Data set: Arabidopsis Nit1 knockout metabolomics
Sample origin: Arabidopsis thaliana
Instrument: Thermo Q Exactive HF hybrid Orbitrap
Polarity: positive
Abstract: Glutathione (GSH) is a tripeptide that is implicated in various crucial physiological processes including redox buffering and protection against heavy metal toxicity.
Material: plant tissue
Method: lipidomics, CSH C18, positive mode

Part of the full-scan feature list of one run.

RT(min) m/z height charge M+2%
1.49 214.1016 7.5e5 - -
1.50 141.0005 2.7e6 - -
1.50 300.2900 6.3e5 1 -
1.50 247.2094 7.8e5 - -
1.51 228.2325 9.0e5 1 -
1.51 375.3220 8.7e5 1 -
1.51 170.1176 3.6e5 - -
1.52 825.4770 1.6e6 1 16
1.52 1040.8279 1.3e6 - -
1.52 820.5222 8.3e5 1 14
1.52 261.2427 5.6e5 1 -
1.52 403.2330 5.5e5 1 -
1.52 448.2909 4.5e5 1 -
1.53 1041.0787 3.2e6 2 -
1.53 1041.8300 2.5e6 1 -
1.53 305.2478 7.5e5 - -
1.53 619.4355 6.1e5 1 11
1.53 522.3561 4.1e5 1 -
1.53 618.4263 3.7e5 - -
1.54 722.5059 8.0e5 1 13
1.54 766.5321 5.5e5 1 7
1.54 678.4802 9.5e5 1 12
1.54 293.2477 8.9e5 1 -
1.54 801.4767 5.1e5 1 22
1.56 634.4530 1.1e6 1 7
1.56 360.2537 4.8e5 1 -
1.56 530.3484 4.2e5 1 -
1.56 485.2902 4.1e5 1 -
1.57 590.4270 1.5e6 1 7
1.57 698.4379 1.1e6 1 -
1.57 615.4055 6.1e5 1 -
1.57 617.4208 5.1e5 - -
1.57 689.3881 4.9e5 1 -
1.57 663.3724 4.4e5 1 -
1.57 633.4162 4.3e5 1 18
1.57 532.3371 4.2e5 1 -
1.57 546.4008 1.4e6 1 9
1.58 502.3744 1.3e6 1 -
1.58 458.3482 1.3e6 1 -
1.58 326.2693 4.1e5 1 -
1.59 414.3219 1.2e6 1 -
1.59 370.2957 1.1e6 1 -
1.59 242.2845 1.1e6 1 -
1.59 375.2510 1.0e6 1 -
1.59 1044.3314 4.6e5 - -
1.60 149.0235 4.0e6 - -
1.60 1044.8331 1.5e6 1 -
1.60 1044.5831 1.4e6 2 -
1.60 299.2584 9.9e5 1 -
1.60 1045.3337 9.4e5 - -
1.60 344.3163 5.5e5 1 -
1.61 702.4717 2.3e6 1 10
1.61 784.4770 1.6e6 1 13
1.61 284.3315 5.5e5 1 -
1.61 330.2431 4.8e5 1 -
1.61 799.4609 4.7e5 1 -
1.62 214.1020 1.2e6 - -
1.62 352.2463 5.0e5 1 -
1.63 141.0006 2.9e6 1 5
1.63 375.3221 2.4e6 1 -
1.63 172.1334 9.3e5 1 -
1.63 634.4086 8.5e5 1 -
1.63 188.1282 4.4e5 - -
1.64 611.2146 4.1e5 1 -
1.64 633.1966 3.9e5 1 26
1.65 181.1225 2.0e6 1 -
1.65 671.2726 1.0e6 1 24
1.65 654.4350 1.0e6 1 13
1.65 256.2999 3.9e5 1 -
1.65 797.4459 3.7e5 1 -
1.65 427.2670 1.5e6 1 5
1.65 422.3116 1.1e6 1 -
1.65 450.3430 6.4e5 1 -
1.66 314.2693 6.6e5 1 -
1.67 402.3581 5.1e5 1 -
1.68 375.2512 3.3e6 1 2
1.68 370.2956 1.1e6 1 -
1.69 353.2688 6.2e5 1 -
1.69 692.4506 5.0e5 1 22
1.70 660.4245 2.2e6 1 9
1.70 682.4066 5.2e5 1 -
1.71 127.5864 7.2e5 - -
1.71 127.5894 4.8e5 - -
1.71 590.2970 4.6e5 1 40
1.71 600.3263 4.4e5 1 -
1.71 548.3120 4.1e5 1 -
1.71 594.3082 3.6e5 - -
1.73 634.4083 7.0e5 1 5
1.74 530.3485 1.6e6 1 -
1.74 485.2903 7.9e5 1 -
1.74 372.3475 7.8e5 1 -
1.74 502.3169 6.9e5 1 -
1.74 214.0738 3.6e5 - -
1.75 325.2351 4.3e5 1 -
1.79 786.4928 3.9e6 1 11
1.79 288.9221 3.8e5 - -
1.80 674.4403 4.4e6 1 8
1.80 427.2671 1.7e6 1 -
1.80 422.3116 1.0e6 1 -
1.80 581.3996 6.4e5 1 -
1.80 639.4033 5.9e5 - -
1.80 450.3430 5.2e5 1 -
1.80 696.4218 3.6e5 - -
1.84 401.2843 6.6e5 1 -
1.85 700.4559 1.3e6 1 11
1.85 744.4460 7.0e5 1 -
1.86 812.5084 1.4e6 1 14
1.86 375.2686 1.2e6 1 -
1.87 163.1330 1.4e6 - -
1.87 424.3637 3.6e5 - -
1.88 336.3112 6.4e5 1 -
1.88 715.4038 5.4e5 1 18
1.88 380.3372 5.1e5 - -
1.88 275.2585 4.8e5 - -
1.88 292.2848 4.5e5 - -
1.89 523.2463 2.1e6 1 10
1.89 529.3278 1.6e6 - -
1.89 337.2012 1.4e6 1 -
1.89 572.3956 1.3e6 1 18
1.89 666.4350 8.9e5 1 -
1.89 435.2897 6.3e5 1 -
1.89 125.5766 5.6e5 - -
1.89 991.5554 5.2e5 1 -
1.89 132.5843 4.8e5 - -
1.89 189.1123 4.7e5 - -
1.89 553.3277 4.4e5 1 -
1.89 125.5796 3.8e5 - -
1.93 149.0235 4.4e6 - -
1.93 770.4612 1.6e6 1 13
1.96 393.2792 1.1e6 1 -
1.96 820.4746 2.2e6 1 12
1.96 658.4087 5.2e5 1 -
1.96 629.2614 3.7e5 1 25
1.99 485.2903 2.4e6 1 8
1.99 352.3213 4.1e5 1 -
2.00 786.4927 2.2e6 1 13
2.00 808.4753 4.1e5 1 -
2.02 146.0636 4.0e5 - -
2.02 289.2740 3.7e5 1 -
2.03 377.2666 7.0e5 1 -
2.03 778.4283 4.2e5 1 -
2.03 715.4043 4.1e5 1 -
2.03 306.3006 3.9e5 1 -
2.04 756.4456 3.1e6 1 13
2.04 617.4209 1.0e6 1 -
2.05 678.4717 8.6e5 1 11
2.05 619.4355 4.7e5 1 -
2.07 704.4873 3.3e6 1 9
2.07 507.2723 1.6e6 1 6
2.07 530.3484 2.6e6 1 6
2.07 502.3169 1.3e6 1 -
2.07 485.2903 1.3e6 1 6
2.08 141.0006 3.0e6 - -
2.08 214.1021 8.7e5 - -
2.11 255.2320 9.2e5 1 -
2.11 300.2899 5.7e5 1 -
2.11 623.4077 3.6e6 1 9
2.11 634.4083 6.1e5 1 -
2.11 524.3718 6.0e5 1 -
2.12 646.4842 6.2e5 1 -
2.12 379.2383 4.7e5 1 -
2.12 407.2695 4.3e5 1 -
2.13 360.3626 4.3e5 1 -
2.14 695.4137 4.6e5 1 -
2.14 690.4587 3.5e5 1 -
2.14 377.2665 2.5e6 1 -
2.14 214.0803 1.1e6 - -
2.14 372.3112 6.2e5 1 -
2.15 141.0005 2.9e6 1 5
2.16 684.4220 1.4e6 1 7
2.17 706.4041 7.1e5 1 -
2.17 181.1224 1.6e6 1 -
2.17 438.3794 3.6e5 1 -
2.18 565.4047 3.2e6 1 11
2.19 522.3278 4.2e5 1 -
2.20 507.2722 1.1e6 1 3
2.20 485.2903 1.0e6 1 8
2.21 376.2637 1.3e6 - -
2.21 530.3482 7.2e5 1 6
2.21 548.3013 3.6e5 1 -
2.24 633.4159 7.1e5 1 -
2.25 581.3995 1.1e6 1 -
2.25 131.1625 5.0e5 - -
2.25 526.4318 3.7e5 1 -
2.26 650.4400 1.1e6 1 -
2.27 482.4057 5.6e5 1 -
2.27 646.4840 1.1e6 1 13
2.27 260.2376 1.0e6 1 -
2.27 681.3668 3.7e5 1 37
2.27 639.3783 3.5e5 1 -
2.28 600.4175 4.1e6 - -
2.28 181.1224 3.4e6 1 -
2.28 801.4768 2.1e6 1 13
2.28 599.4103 1.5e6 - -
2.28 438.3794 7.3e5 1 -
2.28 796.5213 3.7e5 1 12
2.29 256.2637 2.4e6 1 -
2.29 283.2058 4.7e5 2 -
2.30 394.3533 8.2e5 1 -
2.30 427.3033 7.9e5 1 -
2.30 507.2721 1.3e6 1 -
2.30 530.3483 1.2e6 1 5
2.30 485.2902 8.6e5 1 -
2.30 350.3269 6.2e5 1 -
2.30 678.4347 4.3e5 1 -
2.30 788.5080 4.1e5 1 -
2.31 814.5238 1.9e6 1 13
2.31 410.2628 8.9e5 1 -
2.31 387.2798 8.7e5 1 -
2.31 676.4557 4.7e5 1 -
2.31 1064.5961 4.3e5 - -
2.32 163.1330 1.5e6 - -
2.32 214.1016 8.8e5 - -
2.32 703.4749 7.2e5 - -
2.32 1063.8445 5.1e5 - -
2.33 141.0005 3.1e6 - -
2.35 702.4716 1.6e6 - -
2.36 312.3628 9.8e5 1 -
2.36 646.4842 7.0e5 1 15
2.37 563.2661 7.4e5 1 -
2.38 214.1016 8.9e5 - -
2.39 424.2637 1.6e6 1 -
2.39 799.4615 1.3e6 - -
2.39 681.3670 5.1e5 1 38
2.39 639.3786 3.8e5 1 -
2.40 181.1224 3.5e6 1 -
2.40 360.3475 1.9e6 1 -
2.40 315.2897 9.7e5 1 -
2.40 265.2528 9.2e5 1 -
2.40 283.2058 8.9e5 2 -
2.40 337.2716 7.7e5 1 -
2.40 633.4159 5.8e5 1 -
2.40 332.3162 5.5e5 - -
2.40 923.6172 5.0e5 2 -
2.40 150.3534 4.6e5 - -
2.40 645.4161 3.5e5 1 -
2.40 772.4767 3.9e6 1 12
2.40 599.4102 2.2e6 - -
2.40 617.4206 1.5e6 1 -
2.40 794.4593 1.3e6 1 9
2.40 1064.3453 5.3e5 - -
2.40 816.4395 3.9e5 1 -
2.42 801.4765 2.7e6 1 16
2.42 1064.0952 7.1e5 - -
2.42 796.5212 6.2e5 1 15
2.42 200.1234 5.4e5 - -
2.42 200.1292 3.5e5 - -
2.44 415.2999 3.4e6 1 5
2.44 589.2452 1.1e6 1 -
2.44 433.3106 8.1e5 1 -
2.45 353.2667 5.6e5 1 -
2.46 284.3314 1.2e6 1 -
2.46 660.4245 1.0e6 1 -
2.46 313.2739 9.7e5 1 -
2.46 330.3006 6.8e5 1 -
2.46 358.3321 7.2e5 1 -
2.46 430.3896 5.2e5 1 -
2.48 680.4872 2.7e6 1 8
2.48 301.1412 2.1e6 1 -
2.49 799.4614 2.0e6 1 -
2.49 794.5056 8.9e5 1 -
2.49 403.3000 7.5e5 1 -
2.49 702.4699 3.6e5 1 -
2.49 163.1330 1.4e6 - -
2.49 214.1006 7.9e5 - -
2.49 282.2795 4.0e5 1 -
2.50 654.3327 1.5e6 1 9
2.50 682.3648 9.7e5 1 6
2.50 637.3061 4.7e5 1 -
2.51 780.4433 9.1e5 1 10
2.51 354.3371 7.7e5 1 -
2.51 802.4262 4.0e5 1 -
2.52 141.0006 3.1e6 1 -
2.52 214.0741 5.2e5 - -
2.53 565.4049 1.9e6 1 11
2.53 743.4354 4.1e5 1 -
2.53 848.5063 1.2e6 1 20
2.54 163.1330 1.5e6 - -
2.54 400.3791 9.5e5 1 -
2.54 234.2219 9.3e5 1 -
2.54 817.4724 4.7e5 1 -
2.55 270.2796 5.5e5 1 -
2.55 646.4846 4.2e5 - -
2.57 415.2370 6.6e5 - -
2.57 676.4558 4.5e5 1 -
2.58 683.5445 3.1e6 1 10
2.58 745.5149 1.5e6 1 9
2.58 140.0684 8.3e5 - -
2.58 735.4868 7.7e5 1 38
2.58 615.4415 6.8e5 1 -
2.58 369.2406 6.7e5 1 -
2.58 639.4042 5.8e5 1 -
2.58 706.5026 5.4e5 1 -
2.58 618.4245 5.0e5 - -
2.58 802.5233 5.0e5 1 -
2.58 337.2930 3.9e5 - -
2.58 515.3966 3.7e5 - -
2.58 729.5369 3.7e5 1 -
2.59 593.2766 3.7e6 1 9
2.59 313.2740 3.6e6 1 1
2.59 591.2609 9.5e5 1 -
2.59 239.2370 5.8e5 1 -
2.60 660.4220 3.8e6 1 7
2.60 682.4035 1.2e6 1 5
2.60 794.5059 1.0e6 1 -
2.60 421.2544 7.6e5 - -
2.60 483.2249 6.3e5 - -
2.60 768.4816 4.6e5 1 -
2.60 615.2587 4.1e5 1 -
2.61 702.4969 7.2e5 1 -
2.61 695.3926 4.7e5 1 13
2.62 799.4612 2.6e6 1 -
2.63 285.2216 1.0e6 1 -
2.63 150.3535 5.0e5 - -
2.63 806.4589 2.9e6 1 12
2.63 801.4756 1.1e6 1 -
2.63 828.4408 1.1e6 1 13
2.67 783.4665 2.7e6 - -
2.68 778.5116 8.2e5 1 11
2.70 457.3293 2.8e6 1 6
2.70 480.4054 9.3e5 1 -
2.70 417.3368 9.0e5 1 -
2.70 435.3473 7.8e5 1 -
2.71 419.2773 5.0e5 1 -
2.71 414.3219 4.2e5 1 -
2.71 220.9346 3.5e5 - -
2.72 415.3001 4.2e5 1 -
2.73 520.2833 6.7e5 1 34
2.74 790.5239 1.2e6 1 11
2.74 664.4557 6.6e5 1 -
2.75 654.4351 1.0e6 1 -
2.75 676.4173 3.5e5 1 -
2.76 308.2953 4.6e5 - -
2.76 623.4079 2.9e6 1 10
2.76 646.4845 1.5e6 1 12
2.76 379.2824 9.9e5 1 -
2.76 181.1225 9.8e5 1 -
2.76 593.2766 4.5e5 1 -
2.78 141.0006 2.9e6 - -
2.78 440.4103 4.5e5 1 -
2.78 214.0742 3.6e5 - -
2.79 259.1477 5.1e5 - -
2.79 520.3695 3.9e5 1 -
2.79 165.1277 3.6e5 - -
2.80 678.4718 1.5e6 1 8
2.80 783.4662 1.1e6 1 -
2.80 131.1625 6.6e5 - -
2.80 615.4418 5.3e5 1 15
2.80 1064.0951 3.7e5 - -
2.82 599.4102 4.1e6 - -
2.82 581.3994 3.7e5 1 -
2.82 270.2430 2.9e6 1 -
2.82 770.4589 2.5e6 1 11
2.82 244.1911 1.1e6 1 -
2.82 792.4409 1.1e6 1 -
2.82 227.2119 8.3e5 - -
2.82 473.4319 7.6e5 1 -
2.82 430.3644 7.1e5 1 -
2.82 208.1700 6.4e5 - -
2.82 814.4230 5.5e5 1 -
2.82 250.1780 5.1e5 - -
2.82 209.1541 4.9e5 - -
2.82 193.1590 4.2e5 - -
2.82 188.0550 4.0e5 - -
2.82 211.1698 3.8e5 - -
2.82 424.2827 3.8e5 1 -
2.82 419.2951 3.7e5 - -
2.82 786.4258 3.5e5 1 -
2.86 567.4205 7.1e5 1 -
2.86 284.2950 4.8e5 - -
2.86 794.5047 4.4e5 - -
2.87 636.4243 3.0e6 1 8
2.87 776.5085 2.6e6 1 19
2.87 799.4615 2.5e6 1 -
2.87 783.4664 1.3e6 1 -
2.87 374.3269 1.0e6 1 -
2.87 357.3004 6.7e5 1 -
2.87 150.3535 4.6e5 - -
2.87 554.1770 4.3e5 1 31
2.87 346.2956 3.5e5 - -
2.88 658.4065 7.8e5 1 6
2.88 467.2798 4.1e5 1 -
2.89 680.3883 4.0e5 1 -
2.91 623.4078 2.3e6 1 10
2.91 646.4843 6.1e5 1 -
2.92 801.4777 2.7e6 1 14
2.92 796.5210 1.7e6 1 14
2.92 583.4373 1.6e6 1 10
2.92 1071.6395 1.6e6 1 25
2.92 745.4896 1.0e6 1 -
2.92 1066.6836 9.1e5 1 -
2.92 829.5075 6.2e5 1 17
2.92 824.5490 4.4e5 1 12
2.92 256.2276 3.7e5 - -
2.92 501.3560 3.7e5 - -
2.92 808.5577 3.6e5 1 -
2.93 780.5266 1.4e6 1 15
2.93 760.4770 1.1e6 1 -
2.93 774.4926 4.3e5 1 -
2.94 757.4669 5.7e5 1 7
